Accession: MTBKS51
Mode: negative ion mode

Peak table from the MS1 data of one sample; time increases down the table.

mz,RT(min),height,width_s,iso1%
172.869,10.08,7.1e0,6,-
134.898,10.09,1.8e1,7,-
262.857,10.09,7.1e0,5,-
155.867,10.09,7.1e0,7,-
420.774,10.09,2.0e0,4,-
125.877,10.10,4.1e1,7,-
178.980,10.10,8.8e0,4,-
103.920,10.11,1.3e1,7,-
162.935,10.11,5.1e0,3,-
110.938,10.11,4.1e0,6,-
217.861,10.12,1.1e1,12,-
143.866,10.12,1.0e1,13,-
135.902,10.12,8.1e0,3,-
206.826,10.12,3.0e0,5,-
171.878,10.13,4.1e0,3,-
265.834,10.15,4.1e0,4,-
118.994,10.16,5.1e0,4,-
119.922,10.16,4.1e0,4,-
129.869,10.16,7.7e0,3,-
137.005,10.17,2.8e1,4,-
160.849,10.17,2.0e1,7,-
114.935,10.17,1.5e1,4,-
183.017,10.17,1.2e1,4,-
101.941,10.17,1.0e1,4,-
122.895,10.17,5.1e0,11,-
296.839,10.17,3.0e0,5,-
137.008,10.18,3.5e1,21,-
170.831,10.18,1.5e1,3,-
153.875,10.18,7.1e0,3,-
215.873,10.18,4.1e0,3,-
150.911,10.18,4.1e0,8,-
102.950,10.19,2.8e1,21,-
159.870,10.19,1.3e1,4,-
127.941,10.19,3.0e0,5,-
123.880,10.19,3.0e0,3,-
405.259,10.20,1.6e1,5,-
141.870,10.20,1.4e1,3,-
145.930,10.20,1.2e1,6,-
187.981,10.20,5.8e0,6,-
378.777,10.20,4.1e0,3,-
